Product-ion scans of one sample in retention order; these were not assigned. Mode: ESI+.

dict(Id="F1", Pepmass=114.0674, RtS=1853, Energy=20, ions=[(70.0653, 100), (114.0673, 91)])

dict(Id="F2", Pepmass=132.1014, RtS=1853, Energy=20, ions=[(86.0962, 100)])

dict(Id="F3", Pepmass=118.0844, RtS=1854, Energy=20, ions=[(72.0807, 100)])

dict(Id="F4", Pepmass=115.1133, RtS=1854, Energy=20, ions=[(70.0649, 63), (72.0807, 100)])

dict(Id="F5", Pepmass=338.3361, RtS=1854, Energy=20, ions=[(90.0553, 100)])

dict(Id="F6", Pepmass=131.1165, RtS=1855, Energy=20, ions=[(86.0967, 100)])

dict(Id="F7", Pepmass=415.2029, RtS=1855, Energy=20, ions=[(119.0856, 100)])

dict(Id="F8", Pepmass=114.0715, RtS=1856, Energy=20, ions=[(70.0652, 100)])

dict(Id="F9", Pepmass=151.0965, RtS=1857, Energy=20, ions=[(150.0911, 100)])

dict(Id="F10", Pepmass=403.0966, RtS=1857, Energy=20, ions=[(403.0936, 100)])

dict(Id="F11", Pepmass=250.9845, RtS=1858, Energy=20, ions=[(196.9651, 83), (223.9767, 100), (241.9875, 86), (250.9866, 68)])

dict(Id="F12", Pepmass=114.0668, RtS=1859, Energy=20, ions=[(70.0658, 71), (114.0670, 100)])

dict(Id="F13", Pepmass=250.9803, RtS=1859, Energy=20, ions=[(196.9647, 46), (223.9749, 100), (241.9867, 100)])

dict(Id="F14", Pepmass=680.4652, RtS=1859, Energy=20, ions=[(607.3946, 26), (663.4542, 100), (664.4565, 55), (665.4600, 15)])

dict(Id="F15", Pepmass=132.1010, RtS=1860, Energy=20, ions=[(86.0968, 100)])

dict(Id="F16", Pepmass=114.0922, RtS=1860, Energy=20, ions=[(70.0655, 100)])

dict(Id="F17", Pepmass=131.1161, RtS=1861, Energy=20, ions=[(86.0968, 100)])

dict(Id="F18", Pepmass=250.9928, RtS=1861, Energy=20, ions=[(196.9654, 65), (223.9754, 100), (241.9868, 88)])

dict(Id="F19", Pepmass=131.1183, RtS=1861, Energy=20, ions=[(86.0961, 100)])

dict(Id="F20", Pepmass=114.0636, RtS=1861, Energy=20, ions=[(70.0653, 100), (114.0658, 71)])

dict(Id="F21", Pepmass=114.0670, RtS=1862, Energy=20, ions=[(70.0649, 100), (114.0662, 73)])

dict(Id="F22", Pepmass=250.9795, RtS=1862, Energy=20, ions=[(196.9653, 69), (223.9756, 93), (241.9865, 100)])

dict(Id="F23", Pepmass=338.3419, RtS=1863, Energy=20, ions=[(90.0545, 100), (338.3418, 96)])

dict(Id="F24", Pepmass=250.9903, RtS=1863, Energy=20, ions=[(196.9653, 80), (223.9752, 100), (241.9872, 82), (250.9872, 50)])

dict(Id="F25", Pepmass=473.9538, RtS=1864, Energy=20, ions=[(464.9573, 63), (473.9565, 100)])

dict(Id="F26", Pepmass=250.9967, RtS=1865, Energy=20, ions=[(196.9649, 62), (223.9754, 86), (241.9876, 100)])

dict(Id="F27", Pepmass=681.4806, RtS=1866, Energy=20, ions=[(607.3941, 22), (663.4573, 100), (664.4611, 42), (665.4597, 11)])

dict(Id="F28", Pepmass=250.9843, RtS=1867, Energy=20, ions=[(196.9664, 50), (223.9761, 100), (241.9868, 72), (250.9859, 48)])

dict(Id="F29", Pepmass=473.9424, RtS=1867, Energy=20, ions=[(473.9594, 100)])

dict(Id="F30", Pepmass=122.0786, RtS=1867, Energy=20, ions=[(122.0963, 100)])

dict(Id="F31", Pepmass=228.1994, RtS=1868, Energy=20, ions=[(67.0547, 46), (69.0695, 33), (81.0694, 37), (83.0859, 32), (95.0855, 100), (109.1022, 53)])

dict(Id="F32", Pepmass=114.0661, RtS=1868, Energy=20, ions=[(70.0659, 97), (114.0669, 100)])

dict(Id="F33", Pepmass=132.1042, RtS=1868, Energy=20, ions=[(86.0964, 100)])

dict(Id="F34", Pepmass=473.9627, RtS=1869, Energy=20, ions=[(464.9558, 100)])

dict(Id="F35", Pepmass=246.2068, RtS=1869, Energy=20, ions=[(246.2051, 100)])

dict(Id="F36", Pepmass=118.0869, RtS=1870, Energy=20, ions=[(72.0811, 100)])

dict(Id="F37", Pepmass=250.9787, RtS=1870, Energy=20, ions=[(196.9663, 39), (223.9756, 100), (241.9877, 93)])

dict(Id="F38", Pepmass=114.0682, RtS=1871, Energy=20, ions=[(70.0651, 100), (114.0661, 94)])

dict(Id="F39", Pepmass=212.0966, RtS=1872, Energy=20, ions=[(212.0916, 100)])

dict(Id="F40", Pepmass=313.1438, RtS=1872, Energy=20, ions=[(91.0541, 100)])

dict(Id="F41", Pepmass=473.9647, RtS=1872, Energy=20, ions=[(473.9578, 100)])

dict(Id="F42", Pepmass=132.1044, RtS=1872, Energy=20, ions=[(86.0965, 100)])

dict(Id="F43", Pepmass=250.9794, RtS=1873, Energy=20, ions=[(196.9655, 45), (223.9752, 100), (241.9862, 72)])

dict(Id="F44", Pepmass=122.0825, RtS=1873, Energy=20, ions=[(122.0957, 100)])

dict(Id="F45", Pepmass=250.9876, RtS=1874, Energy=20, ions=[(196.9652, 83), (223.9763, 90), (241.9863, 100), (250.9868, 60)])

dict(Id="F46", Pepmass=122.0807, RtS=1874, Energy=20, ions=[(122.0965, 100)])

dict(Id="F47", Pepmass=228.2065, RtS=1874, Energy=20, ions=[(81.0702, 68), (95.0864, 100), (109.1034, 62)])

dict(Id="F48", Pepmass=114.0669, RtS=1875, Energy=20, ions=[(70.0650, 100), (114.0663, 72)])

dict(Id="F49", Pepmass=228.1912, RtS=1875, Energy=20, ions=[(67.0536, 38), (81.0698, 51), (95.0856, 100), (109.1020, 51)])

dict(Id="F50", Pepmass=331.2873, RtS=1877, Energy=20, ions=[(91.0542, 100), (149.0216, 41)])

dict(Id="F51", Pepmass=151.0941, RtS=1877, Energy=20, ions=[(150.0904, 100)])

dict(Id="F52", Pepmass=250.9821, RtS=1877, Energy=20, ions=[(196.9654, 75), (223.9745, 100), (241.9868, 80), (250.9856, 39)])

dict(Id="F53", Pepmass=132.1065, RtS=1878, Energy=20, ions=[(86.0966, 100), (89.0710, 37)])

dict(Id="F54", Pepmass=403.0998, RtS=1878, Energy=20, ions=[(403.0938, 100)])

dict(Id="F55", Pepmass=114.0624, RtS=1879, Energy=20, ions=[(70.0655, 100)])

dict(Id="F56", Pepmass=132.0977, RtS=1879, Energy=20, ions=[(86.0964, 100), (89.0707, 24)])

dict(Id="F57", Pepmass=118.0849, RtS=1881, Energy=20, ions=[(72.0809, 100)])

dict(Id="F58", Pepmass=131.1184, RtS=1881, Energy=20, ions=[(86.0967, 100), (131.1185, 32)])

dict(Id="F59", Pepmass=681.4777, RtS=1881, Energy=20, ions=[(607.3936, 24), (608.4006, 12), (663.4557, 100), (664.4565, 48)])

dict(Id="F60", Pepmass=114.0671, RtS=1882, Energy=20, ions=[(70.0653, 100), (114.0679, 72)])

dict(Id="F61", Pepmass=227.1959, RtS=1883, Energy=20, ions=[(67.0545, 53), (69.0699, 45), (81.0701, 67), (83.0850, 52), (95.0856, 100), (109.1010, 59)])

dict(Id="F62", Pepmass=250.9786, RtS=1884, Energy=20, ions=[(196.9635, 45), (223.9763, 100), (241.9881, 63)])

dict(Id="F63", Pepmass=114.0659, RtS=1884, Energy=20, ions=[(70.0653, 85), (114.0652, 100)])

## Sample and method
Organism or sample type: Homo sapiens
MS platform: Bruker Impact II QqTOF
Material: serum
Clinical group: compensated NAFLD-related cirrhosis
Method: HILIC; SeQuant ZIC-pHILIC Column; Bruker Impact II QqTOF
Run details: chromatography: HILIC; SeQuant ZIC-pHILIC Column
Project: Cirrhosis-related metabolomics study
